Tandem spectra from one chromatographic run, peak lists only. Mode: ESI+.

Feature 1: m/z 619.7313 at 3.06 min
[
606.720 : 4194,
602.262 : 4194,
563.224 : 4194,
559.229 : 6094,
505.272 : 4656,
453.208 : 6206,
438.230 : 4023,
435.181 : 4482,
425.217 : 3794,
414.668 : 3735,
412.185 : 3965,
408.187 : 5518,
349.185 : 3735,
345.148 : 5347,
339.166 : 4194,
312.157 : 5459,
311.170 : 10000,
294.145 : 6436,
284.135 : 3965,
276.119 : 4080,
228.138 : 3735,
227.092 : 3794,
221.806 : 4080,
216.102 : 3794,
209.050 : 3909,
139.048 : 4426,
116.074 : 3909,
101.072 : 4656
]

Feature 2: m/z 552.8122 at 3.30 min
[
502.310 : 1918,
462.233 : 1635,
421.007 : 1569,
378.227 : 1525,
367.261 : 1372,
364.191 : 1394,
355.221 : 1547,
350.166 : 1372,
345.247 : 1613,
329.865 : 1438,
329.702 : 2332,
297.080 : 1547,
292.680 : 1503,
285.123 : 1482,
281.178 : 2374,
281.140 : 2179,
279.136 : 10000,
270.190 : 1460,
251.154 : 1372,
242.207 : 1655,
233.152 : 2571,
203.098 : 1743,
184.121 : 1982,
176.893 : 1699,
157.108 : 1503,
140.014 : 1372,
121.087 : 1482,
116.074 : 1416
]

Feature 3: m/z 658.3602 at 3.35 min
[
656.345 : 3608,
615.265 : 1232,
590.335 : 1252,
581.309 : 1550,
563.290 : 1614,
557.338 : 1401,
534.887 : 1592,
519.777 : 1614,
514.344 : 1381,
492.066 : 1444,
447.219 : 1359,
436.750 : 1401,
435.251 : 1444,
423.164 : 1232,
406.251 : 1274,
386.733 : 2292,
378.719 : 1401,
338.202 : 1422,
314.198 : 1232,
285.131 : 1592,
280.138 : 1869,
279.133 : 10000,
272.791 : 1252,
263.133 : 1252,
169.097 : 1381,
148.055 : 1232,
120.083 : 1295,
70.075 : 1698
]

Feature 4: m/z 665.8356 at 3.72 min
[
634.300 : 1652,
527.780 : 1490,
527.268 : 1790,
504.254 : 2981,
504.204 : 2477,
487.216 : 1790,
476.237 : 1605,
473.285 : 1996,
459.242 : 1467,
430.197 : 1652,
404.154 : 1949,
403.220 : 1467,
403.159 : 2064,
367.198 : 1858,
334.670 : 1697,
316.114 : 1743,
280.135 : 2822,
279.132 : 10000,
275.092 : 1490,
242.104 : 1582,
230.114 : 2477,
225.134 : 1422,
205.094 : 1628,
203.061 : 1445,
198.125 : 2271,
173.130 : 1422,
173.091 : 2362,
136.073 : 1605
]

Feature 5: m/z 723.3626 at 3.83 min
[
649.239 : 1047,
648.386 : 1047,
634.290 : 997,
620.284 : 1047,
585.312 : 1233,
584.314 : 1267,
583.315 : 2603,
566.278 : 1047,
554.778 : 1081,
504.236 : 1064,
486.196 : 1030,
441.214 : 1216,
340.224 : 1368,
340.185 : 1047,
299.143 : 1064,
230.156 : 2010,
229.152 : 10000,
215.165 : 1250,
213.160 : 3430,
200.111 : 980,
199.109 : 1098,
186.162 : 1014,
185.164 : 3008,
185.089 : 1098,
173.122 : 1014,
166.086 : 1047,
133.103 : 1115,
130.088 : 1149
]

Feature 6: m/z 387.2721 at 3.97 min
[
382.240 : 643,
359.238 : 407,
311.308 : 591,
296.981 : 682,
290.911 : 892,
290.104 : 446,
285.121 : 564,
276.111 : 577,
273.155 : 814,
249.126 : 407,
243.188 : 880,
239.141 : 564,
235.930 : 617,
223.140 : 919,
215.139 : 604,
207.198 : 525,
207.124 : 656,
206.134 : 591,
205.130 : 10000,
205.066 : 656,
178.138 : 919,
178.118 : 1969,
144.077 : 775,
141.892 : 486,
132.100 : 748,
110.073 : 1299,
80.945 : 617,
71.084 : 827
]

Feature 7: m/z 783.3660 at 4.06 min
[
765.371 : 1197,
580.274 : 1025,
579.278 : 1487,
552.285 : 1205,
551.282 : 869,
543.290 : 986,
534.251 : 939,
525.277 : 861,
467.193 : 1964,
466.193 : 6338,
438.201 : 1354,
421.170 : 963,
416.238 : 4695,
415.232 : 10000,
371.143 : 657,
370.143 : 2089,
369.140 : 9224,
319.196 : 782,
318.182 : 1143,
258.105 : 1276,
241.082 : 2715,
212.145 : 1260,
211.144 : 3843,
206.106 : 822,
205.097 : 704,
183.149 : 6743,
182.049 : 665,
101.069 : 931
]

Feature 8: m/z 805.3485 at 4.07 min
[
805.355 : 10000,
665.342 : 1213,
620.265 : 1257,
619.270 : 2515,
616.331 : 913,
580.274 : 1272,
565.274 : 1153,
551.328 : 898,
525.280 : 958,
523.305 : 1288,
506.041 : 988,
486.762 : 973,
467.194 : 943,
455.238 : 1138,
417.240 : 898,
361.230 : 973,
359.943 : 1063,
357.206 : 973,
330.168 : 898,
297.203 : 958,
279.139 : 1841,
185.163 : 1063,
179.041 : 928,
167.084 : 943,
142.110 : 1227,
121.033 : 913,
102.055 : 1213,
101.068 : 853
]

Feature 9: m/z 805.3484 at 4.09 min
[
805.348 : 10000,
680.419 : 916,
619.033 : 916,
609.092 : 1169,
600.210 : 1058,
580.269 : 1785,
537.667 : 995,
506.188 : 1422,
440.192 : 916,
430.210 : 900,
417.247 : 980,
416.234 : 1201,
395.761 : 948,
370.139 : 948,
347.189 : 1216,
341.236 : 980,
299.026 : 900,
229.152 : 948,
211.142 : 900,
201.080 : 1074,
187.142 : 884,
183.147 : 964,
167.112 : 900,
143.079 : 1027,
141.095 : 916,
130.052 : 932,
120.077 : 932,
85.089 : 932
]

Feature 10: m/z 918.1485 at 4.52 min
[
916.445 : 3757,
874.315 : 3892,
855.885 : 3757,
764.405 : 4966,
756.431 : 4631,
732.806 : 4229,
656.817 : 5771,
633.735 : 4026,
581.276 : 3757,
547.289 : 4631,
516.940 : 4900,
489.802 : 4832,
454.738 : 5103,
421.175 : 3826,
410.216 : 4363,
376.187 : 4026,
370.191 : 4026,
355.154 : 4363,
324.196 : 3623,
261.138 : 3757,
233.126 : 3960,
222.010 : 3757,
220.136 : 3892,
204.093 : 10000,
199.075 : 4160,
182.084 : 3757,
168.064 : 5103,
126.053 : 5034
]

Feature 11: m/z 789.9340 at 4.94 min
[
733.407 : 1503,
692.907 : 1145,
683.365 : 1360,
682.429 : 1074,
650.351 : 1306,
605.539 : 1252,
587.307 : 1145,
587.239 : 1127,
537.267 : 1360,
486.226 : 3596,
468.766 : 1091,
458.237 : 2988,
444.738 : 1109,
440.234 : 1127,
434.025 : 1055,
423.729 : 1199,
373.147 : 1377,
343.240 : 1127,
339.997 : 1270,
328.120 : 1127,
322.137 : 1091,
255.155 : 1414,
230.152 : 1055,
229.155 : 10000,
193.033 : 1091,
86.099 : 1270,
84.082 : 1449,
51.007 : 1270
]

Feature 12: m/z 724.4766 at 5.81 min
[
650.140 : 668,
535.071 : 745,
521.174 : 720,
464.318 : 720,
438.193 : 3535,
437.295 : 797,
437.192 : 10000,
436.285 : 836,
435.907 : 1003,
427.880 : 1105,
421.245 : 758,
420.246 : 707,
419.244 : 758,
399.965 : 1195,
392.999 : 887,
339.290 : 643,
330.996 : 643,
313.023 : 630,
310.269 : 925,
293.146 : 707,
258.146 : 758,
256.969 : 745,
239.956 : 630,
233.032 : 810,
170.927 : 1054,
136.078 : 797,
118.990 : 630,
86.090 : 668
]

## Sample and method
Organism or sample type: Homo sapiens
Acquired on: maXis
Sample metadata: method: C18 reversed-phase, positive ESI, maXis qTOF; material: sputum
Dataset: Cross Sectional CF Sputum Samples
Keywords: cystic fibrosis, sputum
